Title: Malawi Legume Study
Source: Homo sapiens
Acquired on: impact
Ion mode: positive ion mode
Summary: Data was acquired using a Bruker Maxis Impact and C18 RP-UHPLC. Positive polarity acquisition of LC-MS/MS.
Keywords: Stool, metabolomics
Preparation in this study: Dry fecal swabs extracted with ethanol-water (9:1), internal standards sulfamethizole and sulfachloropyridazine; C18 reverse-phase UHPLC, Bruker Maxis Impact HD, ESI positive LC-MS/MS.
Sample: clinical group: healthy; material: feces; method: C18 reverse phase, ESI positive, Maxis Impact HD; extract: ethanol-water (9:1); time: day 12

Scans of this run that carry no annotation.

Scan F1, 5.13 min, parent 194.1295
118.9204 = 23
135.0416 = 100
150.9842 = 18
161.0228 = 35
167.0711 = 23
171.0000 = 27
172.0631 = 22
177.0263 = 24

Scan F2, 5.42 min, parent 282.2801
83.0495 = 7
83.0670 = 6
83.0885 = 12
96.0881 = 9
97.1033 = 9
109.1023 = 5
125.0247 = 7
133.0823 = 9
162.9932 = 11
179.0181 = 8
220.0525 = 6
220.9385 = 17
242.0276 = 12
252.2776 = 13
253.2668 = 8
253.9736 = 8
257.0332 = 9
263.1793 = 14
264.2730 = 13
265.2735 = 8
273.1424 = 6
282.2825 = 100

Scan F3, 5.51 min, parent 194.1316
107.0835 = 15
108.9040 = 37
117.0796 = 18
123.0789 = 22
135.0440 = 100
139.9962 = 25
140.0322 = 29
146.0293 = 17
169.9945 = 25

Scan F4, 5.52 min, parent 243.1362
85.0260 = 10
86.9757 = 9
95.0866 = 9
109.0519 = 7
173.0497 = 7
174.9853 = 9
178.9915 = 9
219.0215 = 6
219.0613 = 6
221.1136 = 11
228.1999 = 8
238.9900 = 5
243.1362 = 100

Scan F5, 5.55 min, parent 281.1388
109.0989 = 39
118.9211 = 61
122.9167 = 41
124.0850 = 45
124.9554 = 41
134.9649 = 43
136.9290 = 82
140.1396 = 43
148.9015 = 51
151.1388 = 41
154.9406 = 100
169.0204 = 47
207.1553 = 55
210.9674 = 39
236.9027 = 35
239.7952 = 90
240.2691 = 39
247.1106 = 45
248.7855 = 69
249.1221 = 47
252.2669 = 94
259.9071 = 37

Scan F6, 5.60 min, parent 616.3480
170.9710 = 22
185.9477 = 44
188.0934 = 54
204.9805 = 33
245.9373 = 27
246.9291 = 26
247.9345 = 62
265.9452 = 23
269.9365 = 41
274.9333 = 37
290.9380 = 39
313.2664 = 23
331.9583 = 59
333.6555 = 22
351.9572 = 34
477.9818 = 34
522.5717 = 23
532.3052 = 33
534.3113 = 25
540.0073 = 36
558.0169 = 39
616.3522 = 100

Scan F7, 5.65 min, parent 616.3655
125.9911 = 39
152.0705 = 40
188.0857 = 80
199.9822 = 48
245.9336 = 77
246.9280 = 65
247.9313 = 55
252.9359 = 36
267.9377 = 48
269.9382 = 44
287.9460 = 56
309.9492 = 39
313.2754 = 69
314.2804 = 70
331.9610 = 37
393.9645 = 51
514.2980 = 36
532.3001 = 49
540.0009 = 100
558.0157 = 74
580.3222 = 46
598.3428 = 80

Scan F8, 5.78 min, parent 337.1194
126.9697 = 65
143.1045 = 53
152.8929 = 58
154.9519 = 79
175.0974 = 58
195.9950 = 46
202.8892 = 91
213.0009 = 100
236.9955 = 51
241.1131 = 49
241.9719 = 100
265.9192 = 49
283.6923 = 58
284.9027 = 49
299.1598 = 74
302.2238 = 51
311.1862 = 51
312.9651 = 56
327.1543 = 60
331.2142 = 63
335.2173 = 86
335.2702 = 88

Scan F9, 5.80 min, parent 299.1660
85.0503 = 48
95.0850 = 69
110.9939 = 56
111.0997 = 56
116.9845 = 50
160.0919 = 60
163.1470 = 54
180.0861 = 46
184.1698 = 44
229.1975 = 73
237.0925 = 100
240.9095 = 69
250.9733 = 73
254.2945 = 48
256.9208 = 50
267.1149 = 50
270.2283 = 62
270.2823 = 50
271.2852 = 52
281.1123 = 54
282.2771 = 71
286.1079 = 62

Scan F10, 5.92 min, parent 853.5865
147.1150 = 8
184.0730 = 5
187.0804 = 5
233.0792 = 5
257.0057 = 5
267.9823 = 5
310.0735 = 5
336.0424 = 6
350.8957 = 5
414.8858 = 8
415.6501 = 7
451.2172 = 6
468.2827 = 5
473.8574 = 6
501.2357 = 8
534.2603 = 4
577.1833 = 4
644.1079 = 6
667.2358 = 6
685.9941 = 6
831.1181 = 5
853.5916 = 100

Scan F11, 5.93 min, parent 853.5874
184.0699 = 4
227.1331 = 4
244.1182 = 4
324.0706 = 4
337.0279 = 5
397.0152 = 4
411.0620 = 4
539.7015 = 4
571.3642 = 5
582.9942 = 5
589.6188 = 4
650.6192 = 5
676.9493 = 4
678.5084 = 6
713.4037 = 4
720.0840 = 4
785.0120 = 4
792.0148 = 4
796.4143 = 4
850.5609 = 7
851.5031 = 4
853.5844 = 100

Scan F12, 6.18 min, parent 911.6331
104.1082 = 9
140.9630 = 6
184.0763 = 9
220.9039 = 7
228.9856 = 7
237.0710 = 9
286.1297 = 10
301.9819 = 6
327.3797 = 6
337.2738 = 5
345.1102 = 8
385.1748 = 6
518.3375 = 6
532.1683 = 7
569.7711 = 7
579.4761 = 7
645.2515 = 6
810.6796 = 5
823.2029 = 6
893.4084 = 6
906.8715 = 5
911.6269 = 100
